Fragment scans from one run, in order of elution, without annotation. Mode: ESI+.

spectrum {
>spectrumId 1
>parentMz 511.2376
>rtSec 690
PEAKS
70.066  188
155.080  224
173.096  175
183.148  315
187.115  140
226.118  377
242.079  233
244.133  378
247.113  209
266.114  151
268.177  159
283.144  319
285.094  145
311.196  171
311.214  537
338.195  244
338.658  138
365.184  143
368.230  393
383.231  257
396.230  1000
440.245  145
457.224  166
465.179  209
467.185  144
475.244  229
483.284  249
502.233  378
}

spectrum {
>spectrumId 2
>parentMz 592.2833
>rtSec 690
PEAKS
129.103  67
171.073  66
229.152  65
286.106  197
331.161  192
337.141  59
339.177  93
355.183  79
368.171  82
388.187  107
394.168  89
396.188  93
397.164  94
428.272  53
446.199  66
456.208  115
483.226  115
499.257  61
501.232  1000
501.269  66
502.246  200
509.261  64
527.238  231
527.285  58
556.270  60
572.285  75
574.242  82
592.278  250
}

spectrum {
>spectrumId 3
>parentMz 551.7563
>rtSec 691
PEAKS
129.106  22
171.078  11
189.084  14
318.134  10
326.066  11
338.142  24
352.142  10
368.191  15
387.683  44
388.673  18
417.195  12
422.182  22
422.199  15
438.161  17
445.188  23
463.124  11
464.704  13
473.702  255
474.203  45
500.236  99
500.742  33
506.181  292
514.240  36
523.231  30
523.258  15
523.730  14
542.743  11
551.749  1000
}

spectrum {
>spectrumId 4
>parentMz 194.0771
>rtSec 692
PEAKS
108.044  152
136.078  176
148.078  83
164.066  64
166.087  1000
176.038  30
}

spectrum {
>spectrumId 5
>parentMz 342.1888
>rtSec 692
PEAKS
70.067  70
75.053  50
86.098  287
116.071  339
129.104  55
143.082  46
143.117  275
147.078  249
155.080  52
159.113  165
169.133  182
171.081  162
189.090  62
199.182  1000
226.155  78
227.176  799
229.166  185
239.129  80
244.141  91
254.151  72
268.131  116
269.152  116
296.109  89
316.216  198
339.205  413
339.250  125
340.197  65
342.186  435
}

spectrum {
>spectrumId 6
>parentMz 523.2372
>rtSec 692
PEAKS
70.069  36
72.081  13
129.102  66
155.082  31
187.066  11
226.115  12
241.150  18
295.138  14
297.117  27
338.148  44
387.677  124
409.675  148
410.179  24
438.163  25
439.187  51
439.208  17
445.199  293
445.703  25
466.231  17
477.223  26
479.200  35
487.719  224
494.713  44
523.237  1000
}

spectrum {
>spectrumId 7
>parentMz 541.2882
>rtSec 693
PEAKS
70.068  371
100.086  131
129.107  258
155.081  217
157.096  109
169.096  88
173.091  230
189.083  93
216.092  257
229.154  529
244.124  136
244.134  205
301.136  455
301.156  1000
333.158  319
361.152  249
400.194  87
424.222  719
438.240  640
453.234  279
497.181  292
506.240  196
509.235  689
509.281  296
515.271  297
523.181  399
528.301  301
541.284  203
}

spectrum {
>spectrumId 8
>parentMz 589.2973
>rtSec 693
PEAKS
70.067  76
189.088  1000
226.125  83
268.129  122
283.131  105
297.160  108
317.145  69
339.171  174
341.221  109
369.213  88
381.187  71
408.240  88
412.222  78
478.251  63
493.246  154
503.265  65
505.271  87
510.263  76
523.299  143
536.265  184
550.241  68
550.292  130
564.266  231
568.271  69
571.226  104
}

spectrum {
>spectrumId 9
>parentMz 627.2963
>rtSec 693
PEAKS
70.067  407
215.139  394
238.118  533
242.160  359
268.129  419
288.142  347
298.161  398
327.164  648
355.152  651
385.233  402
386.205  779
388.186  983
395.220  610
412.189  364
413.221  572
443.200  377
456.209  328
471.263  1000
505.207  345
510.256  405
528.282  647
535.278  592
542.296  298
553.287  572
554.266  362
609.325  442
611.277  348
611.314  474
}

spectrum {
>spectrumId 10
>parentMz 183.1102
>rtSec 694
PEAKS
87.057  41
98.984  25
99.056  37
105.034  25
127.014  37
127.123  117
141.959  81
155.047  62
155.118  676
183.113  1000
}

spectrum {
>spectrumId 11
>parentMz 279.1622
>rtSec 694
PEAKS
120.081  402
132.103  41
149.024  1000
205.085  99
233.165  124
}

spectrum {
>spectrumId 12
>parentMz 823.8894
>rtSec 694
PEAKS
171.074  92
226.115  74
268.130  87
318.131  568
339.166  148
339.184  86
368.195  87
395.196  94
396.186  267
397.183  77
452.215  236
454.227  136
455.231  81
485.732  157
503.255  80
521.274  73
556.268  150
574.284  97
598.284  238
620.319  83
627.313  109
653.331  402
683.320  1000
683.823  567
710.333  83
710.358  146
761.349  77
792.348  159
}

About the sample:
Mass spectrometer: TripleTOF 5600
Preparation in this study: Cell-free supernatant lyophilized, extracted with cold acetone, resuspended in water:acetonitrile 95:5. Phenyl-Hexyl nanoLC, TripleTOF 5600+ ESI positive, data-dependent acquisition.
Sample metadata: treatment: 1 M NaCl (optimal); method: TripleTOF 5600+ positive, Phenyl-Hexyl nanoLC; material: culture medium; run type: medium control
Study: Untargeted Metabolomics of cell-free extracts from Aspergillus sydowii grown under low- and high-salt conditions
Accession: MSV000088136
